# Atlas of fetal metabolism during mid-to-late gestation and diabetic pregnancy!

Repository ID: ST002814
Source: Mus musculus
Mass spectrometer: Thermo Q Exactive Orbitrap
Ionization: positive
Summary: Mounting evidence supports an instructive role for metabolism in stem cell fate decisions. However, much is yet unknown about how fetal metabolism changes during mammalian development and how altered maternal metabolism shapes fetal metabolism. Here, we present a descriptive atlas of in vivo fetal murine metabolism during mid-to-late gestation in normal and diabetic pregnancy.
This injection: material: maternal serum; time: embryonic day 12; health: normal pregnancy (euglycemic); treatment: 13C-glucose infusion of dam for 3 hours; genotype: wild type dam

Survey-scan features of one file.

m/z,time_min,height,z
244.0783,5.70,1.8e4,-
294.0892,5.70,1.7e4,-
316.1141,5.75,2.4e5,1
482.1529,5.75,2.1e5,1
212.1779,5.75,7.9e4,-
504.1349,5.75,4.1e4,-
170.1517,5.75,3.5e4,-
923.3513,5.75,2.2e4,3
162.0495,5.75,2.0e4,-
176.9917,5.75,2.0e4,-
171.0987,5.75,1.9e4,-
173.0914,5.81,9.0e4,-
381.1784,5.81,2.3e4,-
478.1449,5.81,1.7e4,-
117.0676,5.86,2.1e5,-
160.0963,5.86,2.1e5,-
116.0779,5.86,1.5e5,-
116.0607,5.86,1.1e5,-
230.1322,5.86,1.1e5,-
227.1380,5.86,5.6e4,-
250.1386,5.86,5.1e4,-
337.1590,5.86,2.5e4,-
116.0543,5.91,2.7e5,-
116.0648,5.91,1.8e5,1
224.1119,5.91,1.5e5,1
120.0838,5.91,1.1e5,-
116.0803,5.91,1.1e5,-
211.1044,5.91,8.0e4,-
354.2004,5.91,7.6e4,-
286.1747,5.91,6.9e4,-
160.0339,5.91,5.7e4,-
729.2402,5.91,4.5e4,-
923.5741,5.91,4.3e4,-
456.1021,5.91,3.3e4,-
187.1434,5.91,2.8e4,-
245.1235,5.91,2.8e4,-
121.0871,5.91,2.5e4,-
227.1218,5.91,2.5e4,-
246.0938,5.91,2.3e4,-
288.1538,5.91,1.9e4,-
122.0267,5.91,1.5e4,-
113.0347,5.91,1.3e4,-
970.3637,5.97,2.2e5,1
970.4749,5.97,2.2e5,-
138.0520,5.97,2.0e5,-
970.2528,5.97,1.4e5,3
968.5827,5.97,1.0e5,-
971.1435,5.97,9.4e4,1
968.4730,5.97,7.9e4,3
968.9168,5.97,6.6e4,-
217.1174,5.97,3.2e4,-
81.2480,5.97,2.7e4,-
498.2788,5.97,2.4e4,-
174.1482,5.97,2.2e4,-
190.0492,5.97,2.1e4,-
116.0668,6.02,3.4e5,1
116.0824,6.02,2.4e5,-
748.2264,6.02,1.3e5,1
116.0357,6.02,8.4e4,-
875.1312,6.02,7.0e4,1
968.3612,6.02,6.6e4,3
133.0435,6.02,5.4e4,-
309.1465,6.02,3.9e4,-
133.0785,6.02,3.9e4,-
236.0720,6.02,3.7e4,-
90.0916,6.02,2.8e4,-
116.1026,6.08,3.1e5,-
90.0552,6.08,1.6e5,-
226.0441,6.08,1.6e5,-
147.0435,6.08,1.3e5,-
123.0438,6.08,1.1e5,-
119.0489,6.08,1.0e5,-
182.0741,6.08,8.0e4,-
971.0322,6.08,7.0e4,-
219.1330,6.08,6.2e4,-
971.5879,6.08,5.9e4,1
874.2291,6.08,5.8e4,-
971.8130,6.08,4.2e4,3
972.2575,6.08,3.9e4,3
290.1585,6.08,2.9e4,-
696.7213,6.08,1.9e4,-
155.0422,6.13,3.5e5,1
146.0807,6.13,3.4e5,-
204.0623,6.13,1.7e5,-
393.1672,6.13,1.6e5,1
279.0997,6.13,1.2e5,-
314.1332,6.13,1.2e5,-
382.1243,6.13,9.2e4,-
297.1433,6.13,6.4e4,-
363.1536,6.13,6.2e4,-
220.0362,6.13,5.4e4,-
875.5323,6.13,4.9e4,-
973.9260,6.13,4.1e4,-
134.0573,6.13,4.1e4,-
873.4281,6.13,3.7e4,2
696.0531,6.13,3.6e4,-
819.2290,6.13,3.1e4,-
797.2471,6.18,3.0e5,1
161.0915,6.18,2.0e5,-
254.1224,6.18,1.4e5,-
143.0811,6.18,1.2e5,-
970.6973,6.18,1.2e5,1
876.8357,6.18,8.8e4,-
970.1416,6.18,8.6e4,-
236.1229,6.18,7.9e4,-
875.2314,6.18,5.5e4,2
364.0903,6.18,5.1e4,-
971.9234,6.18,4.9e4,-
183.0776,6.18,4.6e4,-
160.1245,6.18,4.6e4,-
157.0967,6.18,4.4e4,-
877.3364,6.18,3.9e4,-
171.0159,6.18,3.7e4,-
209.0679,6.18,3.1e4,-
874.1288,6.18,3.1e4,2
122.0453,6.18,2.7e4,-
166.1069,6.18,2.7e4,-
333.1674,6.23,3.6e5,1
162.1064,6.23,3.5e5,-
162.0911,6.23,3.3e5,1
162.1027,6.23,1.4e5,-
160.0782,6.23,1.3e5,-
162.1008,6.23,1.3e5,-
970.8090,6.23,1.2e5,-
160.1398,6.23,1.1e5,-
182.1067,6.23,1.0e5,-
876.4343,6.23,1.0e5,2
876.6343,6.23,9.9e4,2
160.1127,6.23,9.3e4,-
876.0338,6.23,8.7e4,2
876.2341,6.23,8.4e4,2
875.3325,6.23,8.0e4,2
161.1298,6.23,6.0e4,-
182.0889,6.23,5.4e4,-
873.7303,6.23,5.3e4,-
160.1383,6.23,5.2e4,-
875.6327,6.23,4.7e4,-
175.0573,6.23,4.5e4,-
874.9323,6.23,4.4e4,2
365.1726,6.23,4.4e4,-
165.1129,6.23,3.0e4,-
973.4806,6.23,2.9e4,-
874.3292,6.23,2.8e4,2
348.1749,6.23,2.5e4,-
171.1083,6.23,2.3e4,-
106.0863,6.23,2.2e4,-
416.0264,6.23,2.2e4,-
203.1019,6.23,2.1e4,-
206.0662,6.23,1.6e4,-
163.1091,6.29,2.3e5,-
188.0345,6.29,1.2e5,-
201.1227,6.29,5.5e4,-
972.0349,6.29,5.2e4,3
971.2546,6.29,5.1e4,-
696.3873,6.29,4.1e4,-
445.1630,6.29,3.5e4,-
155.1062,6.29,3.5e4,-
261.1199,6.29,3.5e4,-
329.0038,6.29,2.6e4,-
173.0549,6.29,2.5e4,-
204.0086,6.29,2.5e4,-
141.1130,6.29,2.4e4,-
169.1218,6.29,2.3e4,-
189.1129,6.29,2.0e4,-
162.1678,6.34,3.9e5,1
162.0974,6.34,1.2e5,-
213.0628,6.34,9.4e4,-
160.0801,6.34,8.8e4,-
876.3332,6.34,8.8e4,-
175.1317,6.34,6.8e4,-
213.0839,6.34,5.7e4,-
873.6305,6.34,5.6e4,-
971.4760,6.34,5.2e4,-
175.0985,6.34,5.2e4,-
385.1271,6.34,5.0e4,-
175.1680,6.34,4.9e4,-
175.0803,6.34,4.7e4,-
656.1660,6.34,4.6e4,-
877.2364,6.34,4.5e4,-
329.0942,6.34,4.4e4,-
160.1581,6.34,4.0e4,-
970.0304,6.34,3.8e4,-
160.1454,6.34,3.2e4,-
150.0756,6.34,2.8e4,-
915.5910,6.34,2.7e4,-
155.1539,6.34,2.7e4,-
311.0203,6.34,2.2e4,-
306.0244,6.34,1.8e4,-
144.1014,6.40,1.7e5,-
162.1252,6.40,1.2e5,-
247.1279,6.40,7.7e4,-
875.9323,6.40,5.8e4,-
386.1939,6.40,5.4e4,-
176.1047,6.40,4.9e4,-
790.2721,6.40,4.0e4,-
875.0335,6.40,3.9e4,-
112.0757,6.40,3.9e4,-
968.6884,6.40,3.4e4,-
344.1327,6.40,3.1e4,-
350.1527,6.40,2.9e4,-
357.2117,6.40,2.7e4,-
382.1987,6.40,2.7e4,-
315.1570,6.45,2.0e5,1
163.0530,6.45,1.8e5,-
162.1322,6.45,1.3e5,-
175.0828,6.45,6.5e4,-
212.9988,6.45,5.9e4,-
170.0418,6.45,5.9e4,-
719.2370,6.45,5.1e4,1
220.0808,6.45,4.2e4,-
260.0730,6.45,4.2e4,-
784.2012,6.45,4.0e4,1
276.1431,6.45,3.4e4,-
116.1433,6.45,3.2e4,-
174.0326,6.45,3.2e4,-
238.0913,6.45,2.8e4,-
146.9799,6.45,2.6e4,-
148.0600,6.50,3.7e5,1
133.0968,6.50,6.1e4,-
147.0219,6.50,5.4e4,-
212.0727,6.50,3.0e4,-
192.1225,6.50,2.6e4,-
104.0591,6.50,2.0e4,-
266.1225,6.50,2.0e4,-
166.1433,6.50,1.7e4,-
281.1631,6.50,1.6e4,-
158.1172,6.56,6.1e4,-
402.1037,6.56,6.1e4,-
342.2009,6.56,4.3e4,-
221.0176,6.56,3.7e4,-
419.1365,6.56,2.7e4,-
248.1690,6.56,2.1e4,-
104.0425,6.56,2.0e4,-
90.0916,6.56,1.9e4,-
257.0581,6.56,1.8e4,-
262.1276,6.61,8.9e4,-
247.0569,6.61,5.9e4,-
248.9752,6.61,5.8e4,-
755.2136,6.61,5.7e4,-
334.1381,6.61,3.5e4,-
259.0914,6.66,2.1e5,-
199.0360,6.66,1.8e5,-
413.0954,6.66,1.7e5,-
186.0616,6.66,1.5e5,-
191.0169,6.66,1.3e5,-
212.1308,6.66,1.1e5,-
361.1700,6.66,8.3e4,-
260.0948,6.66,6.8e4,-
232.0431,6.66,5.5e4,-
389.1148,6.66,4.6e4,-
261.0981,6.66,4.6e4,-
185.0552,6.66,3.7e4,-
216.0622,6.66,3.4e4,-
294.9223,6.66,3.2e4,-
283.0137,6.66,2.9e4,-
212.1202,6.66,1.9e4,-
212.0620,6.72,2.0e5,-
205.0676,6.72,1.4e5,-
168.0763,6.72,1.1e5,-
263.1105,6.72,1.0e5,-
210.0612,6.72,6.7e4,-
102.1278,6.72,6.6e4,-
318.9374,6.72,5.8e4,-
211.0876,6.72,5.4e4,-
315.0785,6.72,5.3e4,-
759.0113,6.72,4.9e4,-
435.0773,6.72,4.8e4,-
244.1170,6.72,3.6e4,-
204.0972,6.72,2.8e4,-
209.0916,6.72,2.7e4,-
242.1253,6.72,2.7e4,-
272.1328,6.72,2.5e4,-
915.7917,6.72,2.3e4,-
122.0268,6.77,2.6e5,-
189.1058,6.77,2.0e5,-
313.9818,6.77,1.4e5,-
248.1118,6.77,9.4e4,-
176.1275,6.77,8.2e4,-
124.8971,6.77,6.7e4,-
126.8950,6.77,5.2e4,-
304.0848,6.77,4.5e4,-
264.1069,6.77,3.9e4,-
312.9854,6.77,3.8e4,-
383.2023,6.77,3.1e4,-
755.0164,6.77,3.0e4,-
270.1269,6.77,3.0e4,-
192.0859,6.77,2.5e4,-
136.0423,6.77,2.0e4,-
148.0963,6.83,2.7e5,-
200.1121,6.83,1.9e5,-
212.1775,6.83,1.4e5,-
76.0397,6.83,1.3e5,-
256.1016,6.83,9.7e4,-
165.0752,6.83,6.1e4,-
350.1000,6.83,5.7e4,-
206.1323,6.83,5.6e4,-
186.0958,6.83,4.8e4,-
212.1079,6.83,4.5e4,-
147.0646,6.83,3.7e4,-
720.0173,6.83,3.6e4,-
253.1100,6.88,3.8e5,-
285.1272,6.88,3.3e5,1
164.0628,6.88,3.1e5,-
254.1134,6.88,2.9e5,-
261.1368,6.88,2.4e5,-
162.0756,6.88,2.3e5,-
165.0663,6.88,2.2e5,-
176.0772,6.88,1.9e5,-
166.0696,6.88,1.9e5,-
192.0649,6.88,1.9e5,-
287.1340,6.88,1.7e5,-
256.1201,6.88,1.6e5,-
116.0454,6.88,1.6e5,-
257.1233,6.88,1.4e5,-
301.0732,6.88,1.3e5,-
198.1719,6.88,1.1e5,-
274.0902,6.88,9.1e4,-
202.0679,6.88,8.4e4,-
305.0797,6.88,7.6e4,-
228.1075,6.88,7.1e4,-
342.0428,6.88,6.9e4,-
181.0701,6.88,5.8e4,-
212.0648,6.88,4.2e4,-
120.0301,6.93,4.0e5,-
308.0896,6.93,3.8e5,-
229.1117,6.93,3.7e5,-
120.0513,6.93,3.4e5,-
669.1770,6.93,3.4e5,1
151.0692,6.93,2.8e5,-
120.0602,6.93,2.6e5,-
120.0994,6.93,2.5e5,-
707.0722,6.93,2.3e5,-
212.1114,6.93,2.2e5,-
338.0484,6.93,2.2e5,-
212.0859,6.93,2.1e5,-
169.0797,6.93,2.0e5,-
212.0130,6.93,2.0e5,-
340.0456,6.93,1.9e5,-
310.1116,6.93,1.8e5,-
164.0288,6.93,1.7e5,-
185.1028,6.93,1.7e5,-
224.0948,6.93,1.7e5,-
721.0513,6.93,1.6e5,-
304.0988,6.93,1.5e5,-
303.1374,6.93,1.3e5,-
127.0387,6.93,1.3e5,-
85.0287,6.93,1.3e5,-
146.0524,6.93,1.3e5,-
184.0995,6.93,1.3e5,-
310.1195,6.93,1.2e5,-
256.1644,6.93,1.2e5,-
234.0963,6.93,1.1e5,-
230.1130,6.93,1.1e5,-
147.0557,6.93,1.0e5,-
225.0985,6.93,1.0e5,-
336.0516,6.93,9.9e4,-
177.0428,6.93,9.8e4,-
193.0941,6.93,9.8e4,-
240.1170,6.93,9.7e4,-
179.0399,6.93,9.4e4,-
444.0546,6.93,9.4e4,-
168.0957,6.93,9.3e4,-
79.2288,6.93,9.2e4,-
120.0590,6.93,8.9e4,-
226.1016,6.93,8.8e4,-
446.0518,6.93,8.4e4,-
197.0065,6.93,8.2e4,-
79.0069,6.93,7.7e4,-
79.4507,6.93,7.5e4,-
497.0566,6.93,7.4e4,-
307.0934,6.93,7.1e4,-
448.0490,6.93,7.1e4,-
404.1006,6.93,7.0e4,-
163.0788,6.93,6.8e4,-
284.9379,6.93,6.8e4,-
240.1414,6.93,6.7e4,-
208.0880,6.93,6.4e4,-
285.0457,6.93,5.9e4,-
282.9401,6.93,5.8e4,-
144.0650,6.93,5.8e4,-
135.0663,6.93,5.6e4,-
305.1022,6.93,5.4e4,-
552.0564,6.93,5.1e4,-
167.0730,6.93,5.1e4,-
280.1088,6.93,5.0e4,-
501.0519,6.93,4.9e4,-
554.0542,6.93,4.3e4,-
228.1221,6.93,4.2e4,-
159.0758,6.93,4.0e4,-
551.0587,6.93,3.6e4,-
219.0256,6.98,2.5e5,-
121.0624,6.98,1.8e5,-
178.0703,6.98,1.6e5,-
307.0248,6.98,1.6e5,-
213.0935,6.98,1.4e5,-
176.0910,6.98,1.0e5,-
293.0966,6.98,9.9e4,-
771.2073,6.98,9.6e4,-
410.1205,6.98,7.3e4,-
219.0967,6.98,6.9e4,-
